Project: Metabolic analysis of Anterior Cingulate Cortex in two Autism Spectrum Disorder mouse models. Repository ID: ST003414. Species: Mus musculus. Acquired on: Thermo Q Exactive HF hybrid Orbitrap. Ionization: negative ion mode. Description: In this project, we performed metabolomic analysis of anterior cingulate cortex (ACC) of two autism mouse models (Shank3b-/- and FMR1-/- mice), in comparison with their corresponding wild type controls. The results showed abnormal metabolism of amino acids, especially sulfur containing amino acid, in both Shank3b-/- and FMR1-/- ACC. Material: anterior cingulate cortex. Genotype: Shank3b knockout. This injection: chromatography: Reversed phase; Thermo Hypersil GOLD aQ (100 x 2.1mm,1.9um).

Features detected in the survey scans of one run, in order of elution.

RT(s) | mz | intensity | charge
925 | 890.4667 | 2.5e5 | 1
925 | 488.2511 | 1.1e5 | -
926 | 427.3228 | 2.1e5 | -
926 | 888.5373 | 1.7e5 | -
926 | 529.2818 | 1.2e5 | -
926 | 101.9245 | 1.1e5 | -
927 | 485.2740 | 1.7e5 | -
928 | 696.4905 | 2.1e5 | 1
928 | 457.2279 | 1.5e5 | -
928 | 483.2241 | 1.4e5 | -
928 | 409.2066 | 1.3e5 | -
928 | 872.5431 | 1.2e5 | -
929 | 564.5376 | 9.4e5 | 1
929 | 415.3056 | 2.7e5 | -
929 | 311.2967 | 2.2e5 | -
929 | 429.3403 | 1.9e5 | -
929 | 391.2839 | 1.8e5 | -
929 | 414.3092 | 1.5e5 | -
929 | 401.3089 | 1.4e5 | -
929 | 363.2892 | 1.3e5 | -
929 | 936.5802 | 1.2e5 | 1
929 | 600.5143 | 1.1e5 | 1
929 | 115.9161 | 1.1e5 | -
929 | 590.5347 | 1.1e5 | -
930 | 368.3176 | 1.5e5 | -
930 | 443.3389 | 1.3e5 | -
932 | 854.5950 | 1.2e5 | -
933 | 163.8409 | 3.6e5 | -
933 | 165.8379 | 3.5e5 | -
933 | 115.9230 | 2.0e5 | -
933 | 162.9313 | 1.2e5 | -
934 | 842.5947 | 8.4e5 | 1
935 | 304.0533 | 1.6e5 | -
936 | 804.6153 | 4.5e5 | -
936 | 217.8545 | 1.5e5 | -
936 | 779.9321 | 1.2e5 | 2
938 | 297.2807 | 8.8e5 | 1
938 | 335.2966 | 6.1e5 | 1
938 | 310.2760 | 4.0e5 | 1
939 | 748.5311 | 1.0e5 | -
940 | 474.1546 | 1.5e5 | -
940 | 862.5621 | 1.1e5 | 1
941 | 736.5758 | 2.7e5 | 1
941 | 308.0414 | 1.2e5 | -
941 | 724.5320 | 1.1e5 | 1
942 | 912.5745 | 2.8e5 | 1
944 | 817.6465 | 1.7e5 | 1
944 | 229.9430 | 1.6e5 | -
944 | 703.5546 | 1.2e5 | 1
944 | 773.5864 | 1.1e5 | 1
945 | 260.9565 | 1.5e5 | -
946 | 768.5484 | 1.2e6 | 1
946 | 857.5217 | 5.6e5 | 1
946 | 323.2964 | 1.5e5 | -
946 | 746.3735 | 1.7e5 | -
946 | 208.9220 | 1.3e5 | -
948 | 866.4675 | 1.8e5 | 1
948 | 115.9439 | 1.6e5 | -
948 | 401.3281 | 1.5e5 | -
948 | 267.2699 | 1.4e5 | -
948 | 191.6355 | 1.1e5 | -
949 | 764.3292 | 1.7e5 | -
949 | 687.3530 | 1.3e5 | -
949 | 864.5411 | 1.3e5 | 1
950 | 836.5454 | 1.3e5 | -
950 | 859.6729 | 1.2e5 | -
951 | 798.6490 | 4.7e5 | 1
952 | 858.6693 | 2.3e5 | -
952 | 1256.9312 | 1.4e5 | -
952 | 775.5976 | 1.2e5 | -
953 | 644.5042 | 5.6e5 | 1
953 | 805.6117 | 4.9e5 | 1
953 | 715.5769 | 1.4e5 | 1
953 | 193.0157 | 1.1e5 | -
955 | 838.5632 | 2.0e5 | 1
956 | 821.6108 | 1.2e6 | -
956 | 687.4049 | 8.4e5 | -
956 | 906.5721 | 1.7e5 | -
956 | 830.5939 | 1.4e5 | 1
957 | 647.3313 | 2.6e5 | 1
958 | 778.5625 | 4.6e5 | 1
958 | 768.5335 | 3.9e5 | 1
958 | 718.5414 | 3.0e5 | 1
958 | 864.5081 | 2.6e5 | 1
958 | 198.1446 | 2.2e5 | -
958 | 769.5040 | 1.8e5 | -
958 | 874.5807 | 1.6e5 | 1
958 | 888.5770 | 1.5e5 | 1
958 | 729.4713 | 1.3e5 | -
958 | 706.4810 | 1.2e5 | 1
958 | 281.0301 | 1.1e5 | -
959 | 647.4676 | 7.6e5 | 1
959 | 822.6171 | 3.2e5 | -
959 | 732.5575 | 2.6e5 | 1
959 | 431.2193 | 1.2e5 | -
959 | 792.1759 | 1.1e5 | 3
960 | 883.5367 | 5.4e5 | 1
960 | 115.9231 | 1.8e5 | -
961 | 702.5466 | 1.3e5 | -
962 | 832.5157 | 1.4e5 | 1
